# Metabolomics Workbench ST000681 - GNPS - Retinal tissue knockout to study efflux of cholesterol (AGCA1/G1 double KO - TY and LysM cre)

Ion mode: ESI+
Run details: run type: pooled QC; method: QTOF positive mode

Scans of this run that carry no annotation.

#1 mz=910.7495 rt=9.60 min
575.5043,8; 599.5024,26; 601.5186,21; 623.5078,5; 822.6704,4; 866.7142,18; 893.7175,15; 895.7340,80; 907.7705,75; 910.7563,100

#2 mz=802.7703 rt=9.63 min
369.3506,81; 425.3644,13; 453.3960,40; 467.4098,19; 481.4249,20; 536.4384,24; 682.6173,15; 726.6583,100; 784.7556,50; 802.7623,37

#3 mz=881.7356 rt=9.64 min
821.6646,11; 831.7266,3; 871.6834,100; 881.7407,16

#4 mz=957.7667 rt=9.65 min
604.5396,4; 886.7967,3; 897.6969,49; 921.7188,100

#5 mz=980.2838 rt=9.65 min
299.0610,4; 355.0657,4; 429.0874,8; 503.1044,4; 604.5437,3; 886.8027,3; 897.6958,48; 921.7194,100; 957.8196,62; 980.2775,71

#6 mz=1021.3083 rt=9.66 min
299.0598,9; 355.0720,6; 429.0893,10; 503.1064,9; 897.6889,43; 921.7103,100; 957.8123,54; 980.2781,98; 980.8066,4; 1021.3076,29

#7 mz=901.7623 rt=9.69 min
571.4730,10; 573.4884,18; 593.5146,11; 595.4745,17; 597.4907,26; 599.5029,10; 619.5264,14; 875.7126,17; 892.7388,100; 901.7668,21

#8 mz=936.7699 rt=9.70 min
597.4966,5; 615.4990,6; 625.5204,46; 848.6901,8; 892.7328,41; 901.7616,20; 919.7353,18; 933.6647,11; 933.7993,95; 936.7740,100

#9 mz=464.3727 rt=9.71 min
74.0978,100; 149.0235,18; 173.1173,15; 231.1672,22; 251.1208,13; 251.1915,43; 365.2416,12; 382.2403,38; 382.2781,70; 382.3209,15

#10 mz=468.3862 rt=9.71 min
203.1272,51; 251.1282,28; 251.1832,47; 347.2477,27; 365.2609,39; 382.2451,64; 382.2768,100; 464.2408,31; 464.3636,47; 464.4355,29

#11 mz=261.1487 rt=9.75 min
59.0583,6; 98.9770,100; 99.9814,16; 118.0730,9; 140.0015,19; 140.0107,14; 158.0077,70; 177.0072,42; 196.0283,44

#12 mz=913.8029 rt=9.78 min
600.5090,2; 601.5189,25; 602.5228,52; 603.5341,10; 604.5381,18; 614.4915,3; 798.6705,3; 873.6960,100; 883.7518,50; 896.7399,22

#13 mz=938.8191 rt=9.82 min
88.1123,5; 577.5190,2; 627.5262,4; 921.7498,2; 923.7114,63; 935.6954,2; 935.7808,100; 938.8054,55

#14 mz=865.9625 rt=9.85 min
521.4561,19; 523.4717,27; 545.4582,9; 569.4534,18; 575.5036,33; 577.5210,5; 597.4891,8; 603.5375,5; 825.6995,10; 842.7266,100

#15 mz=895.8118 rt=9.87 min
573.4880,17; 574.4920,29; 595.4731,13; 596.4766,26; 597.4878,49; 598.4908,92; 599.5037,45; 600.5062,86; 602.5223,21; 878.7325,100

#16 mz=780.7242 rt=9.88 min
481.4253,100; 493.4260,17; 495.4398,36; 507.4416,75; 509.4562,38; 521.4562,91; 535.4722,66; 549.4887,23; 563.5040,85; 577.5186,22

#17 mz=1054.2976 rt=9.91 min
299.0628,4; 355.0706,10; 429.0901,6; 503.1116,5; 623.5034,25; 695.5079,3; 902.7252,12; 951.7493,3; 968.7754,100; 1054.3024,81

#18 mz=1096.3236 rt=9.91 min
239.0940,2; 299.0628,5; 355.0714,10; 429.0906,6; 503.1104,6; 623.5053,7; 902.7191,3; 968.7657,51; 1054.3019,100; 1096.3247,22

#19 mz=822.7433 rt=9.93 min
59.0624,3; 523.4649,3; 524.4709,4; 525.4835,5; 547.4028,4; 547.4729,81; 548.4669,4; 549.4742,5; 576.4929,3; 822.7369,100

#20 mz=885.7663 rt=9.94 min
59.0629,35; 571.4735,18; 573.4890,100; 575.5051,25; 597.4879,14; 599.5050,77; 601.5197,7; 835.7231,5; 853.7308,20; 870.7585,6

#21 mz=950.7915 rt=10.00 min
588.5040,3; 875.7125,16; 915.8453,6; 926.7291,100; 933.6720,19; 933.7726,43

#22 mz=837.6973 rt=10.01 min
535.4722,42; 537.4853,14; 547.4678,15; 559.4736,18; 561.4872,23; 573.4902,27; 575.5031,12; 587.5027,14; 832.7411,89; 837.7013,100

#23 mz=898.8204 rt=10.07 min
576.5070,24; 577.5105,24; 598.4912,37; 599.4975,58; 600.5070,59; 601.5123,80; 602.5230,44; 603.5266,51; 864.7231,33; 881.7515,100

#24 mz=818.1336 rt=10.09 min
135.1204,3; 521.3572,5; 521.4588,100; 521.5803,3; 545.4574,2; 573.4899,4; 579.5246,3

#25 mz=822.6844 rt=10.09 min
522.4603,50; 523.4663,73; 524.4748,81; 525.4777,79; 548.4752,87; 549.4788,100; 550.4907,31; 551.4943,35; 576.5072,73; 577.5102,92

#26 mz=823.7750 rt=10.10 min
522.4599,34; 523.4664,61; 524.4739,81; 525.4785,81; 548.4765,66; 549.4795,100; 550.4853,63; 576.5072,48; 577.5112,80; 578.5141,49

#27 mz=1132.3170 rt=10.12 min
239.0936,3; 299.0612,4; 355.0703,9; 429.0893,11; 503.1111,4; 904.7438,3; 928.7452,100; 1128.3149,98; 1129.3213,8; 1132.3059,43

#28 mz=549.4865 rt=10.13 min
149.0966,2; 163.1098,4; 165.0900,26; 177.0892,3; 191.1048,3; 205.1212,4; 219.1385,2; 429.3729,100; 549.4869,62

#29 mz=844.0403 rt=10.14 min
495.4411,14; 509.4569,59; 523.4727,43; 537.4901,44; 549.4887,11; 551.5088,7; 565.5191,12; 573.4905,17; 782.5717,11; 782.7264,100

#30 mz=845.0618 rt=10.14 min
495.4355,10; 509.4575,38; 523.4726,29; 537.4883,28; 549.4872,9; 551.4966,5; 565.5181,9; 573.4883,15; 782.5697,9; 782.7221,100

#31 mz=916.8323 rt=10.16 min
88.1125,22; 575.5032,57; 577.5196,32; 597.4869,10; 599.5041,17; 605.5504,14; 623.5012,26; 879.7423,13; 896.7712,41; 916.8244,100

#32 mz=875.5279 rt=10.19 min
574.4909,15; 575.4981,38; 576.5042,74; 577.5096,100; 578.5134,84; 579.5251,20; 600.5068,37; 601.5105,74; 602.5138,69; 858.7548,74

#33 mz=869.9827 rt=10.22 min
535.4688,4; 537.4909,9; 561.4887,11; 563.5073,4; 575.5046,11; 577.5212,8; 599.5057,11; 834.7487,24; 837.7429,4; 855.7464,100

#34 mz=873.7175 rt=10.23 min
573.4874,45; 574.4906,63; 575.5018,72; 576.5049,98; 577.5182,53; 578.5211,74; 599.5024,66; 600.5063,100; 602.5207,38; 856.7476,94

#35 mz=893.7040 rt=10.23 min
573.4891,25; 574.4920,45; 575.5049,56; 576.5081,100; 577.5204,34; 578.5236,60; 599.5055,45; 600.5095,90; 856.7471,20; 893.7119,92

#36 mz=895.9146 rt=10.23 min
551.5020,14; 575.5015,12; 576.5050,19; 577.5205,7; 578.5212,15; 599.5031,8; 600.5022,17; 623.5028,7; 893.7095,100; 893.8419,35

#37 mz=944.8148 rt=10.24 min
88.1125,7; 102.1280,4; 599.5026,4; 601.5221,7; 913.7968,40; 942.7385,7; 942.8478,100

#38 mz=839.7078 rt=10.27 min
59.0626,3; 521.4634,3; 523.4725,55; 549.4863,83; 551.5045,16; 566.5316,3; 577.5167,61; 579.5264,3; 837.7677,99; 839.7165,100

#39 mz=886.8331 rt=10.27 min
563.5056,7; 575.5059,7; 587.5043,76; 589.5189,100; 591.5344,11; 599.5046,52; 601.5198,70; 603.5344,7; 613.5213,6; 869.7618,44

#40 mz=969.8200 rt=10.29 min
88.1126,16; 854.7233,2; 892.8492,3; 903.7437,5; 910.7857,22; 939.8144,100

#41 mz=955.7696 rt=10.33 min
575.4987,4; 577.5186,3; 601.5234,3; 603.5333,16; 627.5396,7; 651.5329,3; 931.7810,3; 948.8023,61; 953.7773,69; 955.7630,100

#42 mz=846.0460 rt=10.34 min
261.2168,17; 547.4908,100; 548.5696,75; 573.4959,51

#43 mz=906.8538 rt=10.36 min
623.4971,4; 624.5038,3; 879.7415,100; 889.7975,36; 906.8426,3

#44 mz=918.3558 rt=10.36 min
88.1125,3; 611.9307,3; 612.8836,25; 613.8887,96; 614.8967,26; 615.8956,2; 879.7435,3; 906.7627,23; 915.4216,2; 918.3502,100

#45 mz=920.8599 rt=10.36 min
88.1125,3; 612.8847,13; 613.8908,100; 614.8952,31; 615.8979,28; 616.8993,18; 918.3533,20; 920.8542,26

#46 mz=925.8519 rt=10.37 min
577.5182,12; 578.5214,20; 603.5333,55; 604.5363,100; 624.5062,20; 625.5181,20; 626.5211,43; 628.5362,20; 652.5365,17; 908.7778,55

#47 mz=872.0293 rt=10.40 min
537.4836,25; 545.4949,4; 551.5082,9; 565.5155,4; 575.5047,12; 577.5193,11; 601.5187,34; 810.7538,30; 839.7506,8; 857.7615,100

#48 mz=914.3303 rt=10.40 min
599.5038,10; 601.5201,60; 603.5350,46; 609.8676,26; 610.8736,30; 611.8795,22; 612.8842,12; 627.5336,6; 883.7804,6; 914.3286,100

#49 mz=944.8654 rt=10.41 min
88.1130,22; 610.8761,4; 611.8815,32; 612.8884,29; 613.8949,11; 614.8918,1; 915.3311,1; 915.8175,9; 916.3455,30; 944.8646,100

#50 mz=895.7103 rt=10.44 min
535.4750,5; 537.4890,69; 549.4872,18; 551.5049,22; 563.5049,100; 565.5164,10; 577.5217,58; 591.5345,13; 615.6278,4; 836.7737,79

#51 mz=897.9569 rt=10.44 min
264.2695,4; 537.4871,9; 549.4893,2; 551.4988,4; 563.4971,18; 577.5190,10; 615.6288,5; 836.7686,21; 895.7584,100; 895.8590,34

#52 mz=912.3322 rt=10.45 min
591.5356,9; 613.5201,2; 614.6247,2; 623.5040,3; 625.5216,5; 894.8680,13; 895.7812,3; 905.7612,100; 912.3191,8

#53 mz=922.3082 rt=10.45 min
264.2675,9; 591.5367,37; 613.5203,8; 614.6245,9; 625.5207,11; 894.8665,42; 905.7597,77; 912.3191,14; 912.8080,100; 922.3061,33

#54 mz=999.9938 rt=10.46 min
941.8268,22; 970.7738,7; 970.8810,100

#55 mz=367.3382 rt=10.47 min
88.1128,100; 89.1155,37; 145.1012,3; 147.1143,4; 159.1147,6; 161.1329,3; 173.1316,2; 241.1949,2; 255.2116,4; 367.3354,46

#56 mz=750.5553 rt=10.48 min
88.1122,3; 243.2061,2; 257.2232,2; 259.2395,2; 273.2582,2; 287.2810,3; 351.2294,6; 369.3514,100; 719.5701,67; 750.5566,18

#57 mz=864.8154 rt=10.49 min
563.5046,88; 564.5060,19; 565.5179,69; 575.5068,45; 577.5182,52; 589.5217,79; 590.5213,15; 591.5295,32; 603.5360,32; 862.7881,100

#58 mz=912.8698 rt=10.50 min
563.4986,5; 565.5147,9; 577.5176,5; 589.5148,4; 591.5263,13; 632.6317,12; 862.7888,7; 864.7927,43; 867.7450,100; 894.8602,8

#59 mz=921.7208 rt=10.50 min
88.1130,100; 89.1161,14; 565.5183,9; 591.5294,17; 632.6370,17; 862.7855,7; 864.7961,33; 867.7467,88; 894.8593,11; 912.8087,73

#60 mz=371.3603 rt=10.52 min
135.1159,5; 147.1158,15; 149.1315,6; 161.1313,14; 175.1478,7; 189.1633,5; 215.1786,5; 259.2436,5; 369.3528,100; 371.3560,43

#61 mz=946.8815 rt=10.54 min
88.1127,17; 605.5508,4; 625.5165,2; 627.5334,2; 909.7947,1; 926.8187,8; 931.7759,35; 943.8556,1; 946.8783,100

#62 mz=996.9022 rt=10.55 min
88.1125,3; 577.5196,5; 603.5324,4; 931.7810,4; 946.8776,59; 957.7057,6; 957.7805,100; 996.9000,13

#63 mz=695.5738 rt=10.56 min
305.2478,1; 327.2306,7; 369.3507,7; 371.3499,1; 397.3024,1; 580.5389,13; 656.4766,1; 671.4640,1; 673.5927,29; 695.5750,100

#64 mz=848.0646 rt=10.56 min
327.2292,7; 369.3482,6; 575.5034,4; 580.5365,14; 673.5932,16; 695.5731,100

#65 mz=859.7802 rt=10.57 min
577.5187,14; 599.5026,2; 603.5350,8; 695.5665,8; 855.7435,100; 859.7753,31

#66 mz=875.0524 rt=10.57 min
575.5043,34; 576.5082,5; 577.5184,68; 579.5319,4; 601.5192,32; 602.5240,5; 603.5362,25; 695.5736,6; 855.7456,100; 859.7765,68

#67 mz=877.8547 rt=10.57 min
575.5020,33; 576.5054,43; 577.5159,98; 578.5196,100; 579.5318,29; 580.5331,36; 603.5322,75; 604.5360,96; 606.5444,13; 860.7797,25

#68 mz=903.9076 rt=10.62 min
578.5228,8; 601.5180,42; 602.5217,62; 603.5327,71; 604.5362,100; 605.5502,38; 606.5518,57; 629.5511,6; 630.5541,15; 886.7950,32

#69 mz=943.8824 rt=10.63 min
59.0627,7; 601.5193,28; 602.5241,49; 603.5353,59; 604.5385,100; 605.5505,27; 606.5544,49; 630.5565,9; 886.7964,7; 903.8239,9

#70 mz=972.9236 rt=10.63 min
88.1129,44; 601.5234,3; 602.5258,5; 603.5341,7; 604.5380,12; 605.5502,2; 606.5537,4; 943.8470,100; 969.7877,2

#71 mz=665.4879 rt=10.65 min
243.2111,2; 347.2941,2; 361.3118,11; 369.3501,46; 373.3094,6; 640.5948,2; 649.5925,100

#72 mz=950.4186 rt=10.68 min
599.5013,18; 601.5153,21; 603.5323,20; 605.5513,42; 627.5360,49; 629.5527,74; 631.5665,45; 655.5693,16; 911.8043,28; 928.8367,100

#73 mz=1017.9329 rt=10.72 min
369.3513,11; 890.8182,4; 933.7915,100; 1017.9384,25

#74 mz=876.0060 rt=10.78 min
551.5032,15; 576.5076,7; 577.5200,16; 578.5238,7; 579.5335,27; 601.5144,7; 602.5204,9; 603.5335,7; 852.8021,15; 857.7582,100

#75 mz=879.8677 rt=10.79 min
577.5178,72; 578.5215,100; 579.5326,70; 580.5357,85; 605.5488,64; 606.5529,98; 857.7626,5; 862.7955,8; 875.7982,4; 877.0176,6

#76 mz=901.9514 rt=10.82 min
369.3525,100; 383.3672,99; 397.3785,8; 601.5194,11; 602.5214,21; 603.5319,11; 604.5361,14; 663.4505,7; 680.6342,36; 718.6492,33

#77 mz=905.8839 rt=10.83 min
578.5228,8; 603.5344,69; 604.5374,88; 605.5496,84; 606.5522,100; 607.5676,19; 608.5681,30; 631.5673,8; 632.5706,16; 888.8118,10

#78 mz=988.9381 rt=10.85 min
102.1276,3; 646.5864,3; 873.7790,8; 909.7827,59; 945.8651,40; 974.9111,100

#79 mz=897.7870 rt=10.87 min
579.5360,3; 601.5175,5; 871.7751,100; 887.7541,29; 897.7918,71

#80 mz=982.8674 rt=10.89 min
599.5008,9; 601.5181,3; 681.5829,3; 683.5966,8; 685.6094,13; 956.8652,6; 961.8213,50; 965.8558,9; 971.8781,25; 982.8798,100

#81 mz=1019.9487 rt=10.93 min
369.3528,48; 651.6101,4; 673.5922,54; 731.6703,1; 737.6987,4; 1019.9574,100

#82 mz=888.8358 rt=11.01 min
551.5015,7; 579.5348,100; 589.5502,14; 591.5685,13; 593.5679,4; 601.5197,4; 607.5659,65; 615.5702,5; 871.8074,4; 880.8317,70

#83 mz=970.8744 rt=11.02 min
589.5525,4; 591.5694,4; 599.4966,12; 601.5190,6; 671.5968,8; 673.6140,19; 888.8039,32; 912.8093,5; 953.8513,7; 970.8798,100

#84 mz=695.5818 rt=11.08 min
301.1408,100; 327.2284,2; 369.3513,17; 383.3703,21; 579.2918,9; 579.5334,19; 580.5355,43; 665.4620,2; 682.6541,9; 695.5720,78

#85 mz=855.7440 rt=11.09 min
301.1398,37; 327.2336,4; 369.3525,8; 383.3667,8; 579.2944,6; 579.5330,9; 580.5341,43; 682.6535,4; 695.5700,57; 855.7432,100

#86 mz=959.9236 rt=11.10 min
573.4893,8; 601.5208,100; 602.5247,86; 659.5997,91; 660.6029,96; 661.6155,88; 662.6174,90; 686.6199,10; 941.8590,10; 942.8604,26

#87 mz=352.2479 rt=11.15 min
59.0620,3; 74.0975,100; 101.0579,3; 115.0771,4; 352.2531,10

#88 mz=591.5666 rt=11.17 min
301.1424,5; 391.2755,2; 391.2934,4; 397.3849,19; 413.2665,100; 464.3720,2; 464.3914,2; 591.5736,15

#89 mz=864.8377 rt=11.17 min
301.1439,5; 391.2824,8; 397.3843,19; 413.2649,100; 563.5339,12; 565.5571,36; 577.5093,9; 591.5656,81; 847.8278,7; 864.8279,63

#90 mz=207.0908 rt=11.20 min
117.0559,15; 119.0780,23; 121.9746,100; 124.0804,16; 124.9381,30; 151.0270,43; 151.0374,9; 165.9660,36; 165.9709,18; 183.9749,57

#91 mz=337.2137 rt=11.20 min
59.0623,15; 121.0276,13; 149.0228,100

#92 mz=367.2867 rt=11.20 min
88.1128,100; 89.1157,36; 149.0233,23; 337.2162,2

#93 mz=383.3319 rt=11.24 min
59.0528,4; 116.0792,3; 135.1188,3; 149.1338,6; 177.0417,2; 201.0629,3; 261.1226,11; 261.1515,3; 301.1399,81; 383.3307,100

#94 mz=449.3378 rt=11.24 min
59.0622,89; 261.1095,4; 261.1318,3; 301.1397,87; 365.3051,4; 383.1304,6; 383.2088,7; 383.2431,5; 383.2773,5; 383.3296,100

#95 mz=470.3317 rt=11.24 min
261.1281,7; 301.1385,72; 369.3539,25; 383.2841,10; 383.3321,100; 449.3409,31; 449.3729,11; 453.3009,8; 453.3198,7; 470.3367,21

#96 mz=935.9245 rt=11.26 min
577.5187,80; 578.5214,36; 605.5520,32; 606.5503,16; 633.5809,35; 634.5860,17; 635.5969,100; 636.5999,46; 661.6144,82; 662.6154,41

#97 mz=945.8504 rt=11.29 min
165.0912,5; 429.3715,100; 467.3302,4; 484.3445,12; 640.6292,9; 647.5582,4; 648.5732,4; 648.6054,6; 675.6090,47; 945.8422,24

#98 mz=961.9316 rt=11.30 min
575.5048,58; 576.5071,30; 603.5374,77; 604.5404,42; 661.6152,100; 662.6182,57; 663.6302,72; 664.6329,42; 687.6305,60; 688.6323,34

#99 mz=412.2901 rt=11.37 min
59.0519,8; 87.0451,7; 149.0224,11; 175.1312,5; 279.1604,4; 301.1403,100; 337.2163,6; 380.2841,36; 395.2678,20; 412.2876,17

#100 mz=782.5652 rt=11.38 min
184.0725,7; 301.1415,21; 369.3509,4; 370.3557,4; 395.2682,2; 413.2669,100; 691.4163,8; 782.5731,32

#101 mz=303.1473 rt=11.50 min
121.0289,3; 149.0215,77; 150.0260,87; 151.0276,100; 205.0199,3; 206.0889,8; 207.0891,16; 281.1028,4; 281.1690,16; 303.1474,34

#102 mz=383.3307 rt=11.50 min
149.0231,18; 150.0253,24; 151.0273,30; 206.0874,4; 207.0927,7; 281.1696,8; 300.1877,3; 301.1403,100; 303.1469,26; 383.3295,86

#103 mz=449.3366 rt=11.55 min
59.0623,30; 149.0226,100; 167.0334,6; 279.1596,6; 391.2844,23; 449.3396,14

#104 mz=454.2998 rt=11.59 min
101.0592,3; 217.1423,2; 289.2018,3; 301.1390,4; 307.2123,6; 324.2254,14; 324.3271,19; 413.2653,100; 437.2777,2; 454.3034,48

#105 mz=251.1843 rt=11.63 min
59.0507,41; 117.0935,6; 121.0294,18; 149.0226,100; 149.0592,21; 175.1306,11; 177.0541,16; 205.1225,13; 233.1145,20; 251.1835,90

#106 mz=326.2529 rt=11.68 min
59.0514,14; 88.1126,5; 149.0226,100; 175.1307,9; 205.0859,11; 226.9890,4; 285.1639,11; 303.1772,5; 309.2266,64; 313.1560,33

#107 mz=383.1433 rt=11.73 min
301.1410,100; 303.1467,17; 383.1478,5

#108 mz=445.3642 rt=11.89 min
139.0756,3; 165.0904,9; 203.1267,5; 204.1307,3; 417.3701,4; 427.3580,3; 428.3821,6; 429.2386,13; 429.3728,100; 445.3669,33

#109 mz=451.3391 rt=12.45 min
59.0621,28; 60.0650,5; 60.0832,3; 173.0813,3; 301.1397,16; 390.9899,4; 392.1035,4; 392.2808,3; 392.9632,3; 451.3454,100

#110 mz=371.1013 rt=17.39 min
73.0465,8; 149.0226,100; 266.9986,7; 268.9734,10; 268.9890,10; 285.0099,63; 299.0513,7; 299.0737,9; 355.0694,49; 371.1034,28
